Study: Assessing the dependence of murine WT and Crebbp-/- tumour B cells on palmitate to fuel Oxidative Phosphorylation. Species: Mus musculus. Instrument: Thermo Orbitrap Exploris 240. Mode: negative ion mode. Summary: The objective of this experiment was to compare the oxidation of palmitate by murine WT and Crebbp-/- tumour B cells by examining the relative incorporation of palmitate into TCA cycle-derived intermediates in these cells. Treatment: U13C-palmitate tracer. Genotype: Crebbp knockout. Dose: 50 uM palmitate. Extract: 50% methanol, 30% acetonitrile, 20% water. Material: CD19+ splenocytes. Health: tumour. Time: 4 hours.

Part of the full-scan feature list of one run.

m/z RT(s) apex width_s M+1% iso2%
409.356 925 8.5e4 5 - -
674.267 925 7.4e4 4 - -
807.712 925 7.1e4 4 - -
800.053 925 6.5e4 7 - -
668.763 925 5.6e4 5 - -
356.374 925 4.8e4 7 - -
765.736 925 4.0e4 4 - -
355.873 926 6.4e5 7 7 -
628.771 926 5.6e5 6 - -
522.806 926 4.4e5 6 - -
562.799 926 2.8e5 6 - -
681.753 926 2.1e5 5 - -
575.788 926 1.4e5 4 - -
701.748 926 1.4e5 5 - -
648.766 926 1.3e5 4 - -
787.717 926 1.0e5 4 - -
670.761 926 9.5e4 5 - -
617.779 926 9.5e4 4 - -
742.722 926 8.8e4 4 - -
302.891 926 7.6e4 7 - -
712.753 926 6.7e4 4 - -
115.004 926 6.4e4 24 - -
659.771 926 5.7e4 4 - -
376.370 926 4.2e4 5 - -
456.834 927 5.4e5 7 - -
363.860 927 3.4e5 6 - -
856.673 927 2.6e5 5 - -
383.856 927 2.2e5 6 - -
750.709 927 1.8e5 6 - -
636.757 927 1.8e5 4 - -
689.740 927 1.3e5 4 - -
469.824 927 1.3e5 5 - -
583.775 927 1.1e5 4 - -
500.824 927 1.1e5 7 - -
603.771 927 9.7e4 4 - -
697.727 927 8.8e4 4 - -
795.704 927 7.8e4 4 - -
625.767 927 6.0e4 4 - -
288.896 927 5.6e4 9 - -
394.860 927 4.8e4 8 - -
540.777 927 4.5e4 5 - -
424.829 928 3.6e5 6 26 -
538.780 928 3.5e5 6 - -
644.745 928 3.0e5 5 - -
371.846 928 2.1e5 6 19 -
578.773 928 1.9e5 6 - -
872.647 928 1.6e5 5 - -
391.843 928 1.4e5 5 - -
477.811 928 1.3e5 4 - -
591.762 928 1.0e5 6 - -
611.758 928 1.0e5 4 - -
284.898 928 8.7e4 8 - -
472.808 929 3.7e5 6 - -
660.719 929 2.0e5 6 - -
516.798 929 1.5e5 6 - -
766.683 929 1.5e5 5 - -
379.834 929 1.4e5 6 - -
594.747 929 1.2e5 6 - -
782.657 929 1.2e5 6 - -
888.621 929 1.2e5 5 - -
607.736 929 9.5e4 4 - -
485.798 929 8.5e4 5 - -
638.737 929 8.0e4 5 - -
556.752 929 6.1e4 6 - -
700.711 929 6.0e4 4 - -
596.744 929 3.7e4 4 - -
366.844 930 7.2e5 7 - -
488.782 930 2.5e5 7 - -
554.754 930 2.4e5 6 - -
440.803 930 2.1e5 6 38 -
676.692 930 1.7e5 5 - -
532.772 930 1.7e5 7 - -
493.785 930 8.6e4 4 - -
501.772 930 8.6e4 5 - -
399.830 930 7.0e4 5 - -
490.780 930 5.3e4 6 - -
410.834 930 5.2e4 6 - -
800.629 930 4.7e4 5 - -
668.705 930 4.3e4 4 - -
721.688 930 4.0e4 4 - -
657.714 930 3.9e4 4 - -
710.699 930 3.9e4 7 - -
616.755 930 3.8e4 4 - -
760.675 930 3.7e4 4 - -
448.790 930 6.6e5 6 11 21
570.728 930 2.3e5 6 - -
206.911 930 1.5e5 10 - -
328.850 930 1.3e5 8 - -
384.816 930 1.2e5 9 - -
692.666 930 1.2e5 6 - -
798.631 930 1.1e5 5 - -
610.721 930 1.0e5 6 - -
368.842 930 1.0e5 7 - -
456.777 930 1.0e5 6 - -
180.932 930 9.3e4 11 - -
654.711 930 9.3e4 5 - -
387.820 930 9.0e4 6 42 -
395.807 930 5.8e4 4 - -
550.744 930 5.4e4 10 - -
694.665 930 4.7e4 4 - -
816.602 930 3.9e4 5 - -
382.818 931 5.5e5 9 - -
548.746 931 2.1e5 6 - -
504.757 931 1.7e5 7 - -
304.870 931 1.5e5 12 - -
194.906 931 1.4e5 6 - -
814.604 931 1.2e5 6 - -
116.929 931 1.2e5 6 - -
426.808 931 1.0e5 20 - -
708.640 931 8.8e4 7 - -
509.759 931 8.5e4 4 - -
670.685 931 8.4e4 7 - -
457.776 931 6.6e4 6 - -
572.726 931 6.6e4 6 - -
205.917 931 5.1e4 7 - -
344.862 931 4.9e4 5 - -
388.852 931 4.9e4 6 - -
632.728 931 4.4e4 5 - -
487.777 931 3.6e4 4 - -
700.655 931 3.6e4 10 - -
586.702 932 1.8e5 18 - -
140.940 932 1.1e5 14 - -
830.578 932 8.1e4 7 - -
648.702 932 8.1e4 7 - -
626.695 932 6.5e4 7 - -
808.597 932 6.1e4 7 - -
526.764 932 5.2e4 16 - -
642.669 932 5.1e4 14 - -
710.638 932 4.7e4 11 - -
495.764 932 4.6e4 15 - -
506.754 932 4.3e4 20 - -
770.641 932 4.3e4 5 - -
464.764 933 5.4e5 20 8 29
200.942 933 3.4e5 14 - -
156.952 933 2.9e5 14 - -
564.720 933 2.0e5 16 11 39
344.823 933 1.9e5 20 - -
520.731 933 1.2e5 17 - -
404.826 933 1.0e5 19 - -
184.929 933 9.2e4 14 - -
686.659 933 9.1e4 14 - -
846.552 933 9.0e4 7 - -
724.614 933 7.3e4 13 - -
282.888 933 6.0e4 11 - -
588.700 933 5.9e4 7 - -
504.782 933 5.6e4 16 - -
726.612 933 4.4e4 11 - -
726.676 933 3.9e4 16 - -
398.792 934 4.8e5 17 - -
400.790 934 1.4e5 16 - -
664.677 934 9.3e4 14 42 53
862.526 934 6.8e4 11 - -
604.674 934 6.1e4 15 - -
786.614 934 5.4e4 14 - -
161.957 934 5.1e4 14 - -
266.011 934 5.1e4 41 - -
848.551 934 4.9e4 13 - -
545.742 934 4.8e4 14 - -
196.906 934 4.5e4 10 - -
615.697 934 4.1e4 9 - -
832.577 934 3.9e4 8 - -
480.738 935 4.4e5 15 6 -
320.844 935 3.1e5 15 - -
420.800 935 2.0e5 13 - -
74.968 935 1.6e5 14 - -
442.782 935 1.6e5 16 - -
119.002 935 1.3e5 12 - -
520.756 935 1.2e5 12 - -
438.772 935 6.2e4 11 - -
522.728 935 5.8e4 15 - -
626.720 935 5.4e4 18 - -
764.633 935 5.1e4 6 - -
704.631 935 4.8e4 12 - -
222.891 935 4.6e4 11 - -
562.716 935 4.5e4 12 - -
864.525 935 4.5e4 10 - -
156.991 935 4.3e4 15 - -
623.684 935 4.2e4 9 - -
604.739 935 4.1e4 13 - -
444.779 935 4.1e4 16 - -
631.672 935 3.7e4 8 - -
804.587 935 3.6e4 10 - -
580.694 936 2.2e5 11 11 34
216.916 936 1.7e5 10 - -
602.676 936 1.5e5 14 - -
141.974 936 1.3e5 13 - -
156.914 936 1.3e5 10 - -
498.709 936 1.2e5 12 - -
536.704 936 1.0e5 12 - -
298.862 936 9.2e4 10 - -
260.906 936 8.8e4 10 - -
322.842 936 8.4e4 13 - -
130.975 936 8.0e4 15 - -
553.729 936 6.3e4 11 - -
177.931 936 6.1e4 9 - -
696.624 936 5.9e4 9 - -
622.685 936 5.8e4 7 - -
570.702 936 5.7e4 8 - -
561.716 936 5.5e4 11 - -
254.872 936 5.0e4 9 - -
644.693 936 4.8e4 10 - -
240.857 936 4.8e4 7 - -
503.751 936 4.7e4 17 - -
604.706 936 4.7e4 7 - -
501.746 936 4.5e4 9 - -
742.650 936 4.5e4 12 - -
720.605 936 4.3e4 8 - -
554.728 936 4.2e4 12 - -
512.737 936 4.1e4 11 - -
842.543 936 3.9e4 9 - -
672.663 936 3.6e4 11 - -
292.828 937 5.3e5 10 - -
336.817 937 4.3e5 10 - -
414.766 937 3.3e5 12 - -
496.712 937 3.2e5 11 - -
374.773 937 2.9e5 11 - -
458.756 937 2.1e5 12 - -
436.774 937 1.9e5 10 - -
294.826 937 1.6e5 10 - -
416.764 937 1.3e5 12 - -
338.815 937 1.3e5 10 - -
618.650 937 1.3e5 11 - -
596.668 937 1.2e5 10 - -
558.712 937 1.2e5 10 36 44
376.771 937 1.1e5 10 - -
680.651 937 1.0e5 10 - -
658.669 937 1.0e5 9 - -
172.926 937 1.0e5 10 - -
702.633 937 9.5e4 13 - -
642.694 937 9.4e4 12 - -
430.740 937 8.8e4 10 - -
542.738 937 8.7e4 13 33 41
536.730 937 7.7e4 8 - -
398.818 937 6.8e4 10 - -
460.754 937 6.6e4 13 - -
422.798 937 6.6e4 12 - -
840.545 937 6.4e4 11 - -
740.588 937 6.3e4 12 - -
802.588 937 6.2e4 11 - -
511.738 937 6.0e4 11 - -
824.571 937 5.8e4 12 - -
620.648 937 5.6e4 9 - -
856.518 937 5.1e4 7 - -
552.678 937 5.0e4 9 - -
432.738 937 4.8e4 10 - -
682.649 937 4.8e4 10 - -
110.001 937 4.6e4 13 - -
592.716 937 4.6e4 5 - -
551.724 937 4.3e4 7 - -
86.985 937 4.3e4 15 - -
500.747 937 4.2e4 8 - -
780.606 937 4.1e4 8 - -
574.686 937 4.1e4 6 - -
620.680 937 4.0e4 8 - -
476.728 937 3.8e4 7 - -
669.659 937 3.7e4 5 - -
756.562 937 3.7e4 8 - -
820.561 937 3.6e4 8 - -
474.730 938 8.8e4 10 - -
718.607 938 8.2e4 9 - -
512.685 938 8.0e4 8 - -
172.917 938 7.8e4 41 - -
598.666 938 6.2e4 10 - -
634.624 938 5.4e4 8 - -
569.703 938 5.2e4 8 - -
818.563 938 5.1e4 8 - -
878.501 938 4.8e4 10 - -
662.671 938 4.7e4 7 - -
611.694 938 4.7e4 10 - -
661.672 938 4.4e4 7 - -
550.725 938 4.3e4 8 - -
118.041 938 4.1e4 273 - -
514.683 938 4.0e4 9 - -
603.707 938 3.7e4 13 - -
509.733 938 3.7e4 9 - -
674.642 938 3.6e4 6 - -
162.960 939 5.2e5 4 - -
366.844 939 4.3e5 4 - -
310.878 939 4.2e5 4 - -
432.816 939 3.3e5 4 - -
228.932 939 2.7e5 7 - -
188.939 939 2.4e5 5 - -
328.850 939 1.3e5 4 - -
95.987 939 5.2e4 6 - -
488.808 939 5.1e4 10 - -
482.735 940 1.7e5 14 - -
660.667 940 4.6e4 8 - -
620.713 941 5.6e4 12 - -
116.929 945 3.3e5 4 - -
440.802 945 4.2e4 11 - -
368.843 946 3.8e4 16 - -
256.864 948 6.0e4 18 - -
343.959 948 4.0e4 21 - -
366.844 949 2.7e5 16 - -
472.808 949 6.4e4 15 - -
296.856 949 5.0e4 18 - -
246.904 949 4.4e4 21 - -
442.772 949 3.8e4 14 - -
204.913 950 5.6e5 16 - -
432.816 950 2.1e5 15 - -
416.842 950 8.7e4 23 - -
409.931 950 4.9e4 19 - -
426.798 950 4.7e4 18 - -
222.021 950 3.7e4 37 - -
310.878 951 2.7e5 24 - -
360.827 951 5.1e4 21 - -
216.931 951 4.1e4 24 - -
350.870 952 1.3e5 24 - -
362.828 952 4.1e4 18 - -
402.820 952 3.7e4 16 - -
393.957 955 6.3e4 26 - -
162.960 956 2.1e5 17 - -
240.890 956 8.1e4 27 - -
238.889 957 9.6e4 29 - -
282.903 957 5.1e4 22 - -
262.904 957 4.6e4 25 - -
327.985 958 9.6e4 28 - -
280.882 958 5.5e4 28 - -
174.918 958 5.1e4 27 - -
118.051 959 4.6e4 210 - -
410.824 959 4.0e4 28 - -
278.882 960 7.9e4 25 - -
344.853 960 5.9e4 29 - -
91.022 961 4.5e5 4 - -
188.939 961 1.3e5 78 - -
287.993 961 5.4e4 27 - -
162.960 964 2.3e5 11 - -
91.022 965 4.6e5 4 - -
94.993 965 3.4e5 28 - -
165.058 968 6.9e4 6 - -
268.924 968 3.8e4 55 - -
294.904 969 6.7e4 54 - -
195.906 969 6.2e4 4 - -
116.929 970 3.9e5 9 - -
334.896 971 5.6e4 49 - -
73.030 972 4.4e5 10 - -
91.022 977 5.1e5 14 - -
165.058 977 7.2e4 8 - -
328.879 977 6.4e4 80 - -
96.970 978 4.4e5 10 - -
228.932 978 2.3e5 66 - -
377.983 978 7.0e4 81 - -
200.957 978 6.3e4 78 - -
234.945 978 4.9e4 113 - -
266.929 978 3.9e4 66 - -
246.930 980 6.1e4 106 - -
134.986 980 3.6e4 186 - -
222.915 981 1.4e5 201 - -
118.952 981 4.4e4 159 - -
224.916 982 9.2e4 80 - -
264.908 982 4.6e4 55 - -
196.936 983 4.8e4 197 - -
162.960 986 2.1e5 11 - -
147.030 986 3.6e4 224 - -
165.058 988 7.6e4 5 - -
158.944 989 6.5e4 91 - -
165.019 989 4.3e4 148 - -
94.993 990 3.7e5 27 - -
106.041 990 9.7e4 8 - -
83.025 990 7.7e4 4 - -
262.907 991 1.0e5 123 - -
73.030 992 4.3e5 21 - -
91.022 994 4.9e5 31 - -
96.970 995 4.4e5 7 - -
180.958 998 8.5e4 200 - -
165.058 1001 6.6e4 10 - -
192.920 1002 4.5e4 179 - -
165.058 1006 7.4e4 15 - -
294.912 1006 4.7e4 172 - -
258.891 1006 3.6e4 150 - -
96.970 1008 4.4e5 23 - -
103.999 1008 4.6e4 183 - -
117.929 1009 8.0e4 4 - -
195.906 1014 1.5e5 4 - -
117.929 1014 1.0e5 4 - -
232.925 1014 4.4e4 4 - -
73.030 1016 4.5e5 24 - -
94.993 1017 4.0e5 61 - -
194.952 1017 1.1e5 183 - -
254.919 1022 1.1e5 193 - -
78.959 1024 7.9e4 161 - -
140.966 1024 4.5e4 199 - -
73.030 1027 4.6e5 12 - -
156.943 1027 1.3e5 199 - -
76.988 1028 4.7e4 5 - -
165.058 1035 6.7e4 11 - -
162.960 1042 1.2e5 18 - -
73.030 1043 4.2e5 31 - -
165.058 1043 6.7e4 15 - -
195.906 1048 1.6e5 4 - -
117.929 1048 1.4e5 4 - -
91.022 1050 4.8e5 29 - -
194.030 1054 4.5e4 168 - -
91.022 1056 4.5e5 5 - -
165.058 1056 6.2e4 7 - -
94.993 1057 3.7e5 15 - -
96.970 1059 4.5e5 7 - -
120.972 1059 5.8e4 207 - -
116.929 1063 7.0e5 4 - -
194.906 1063 3.8e5 4 - -
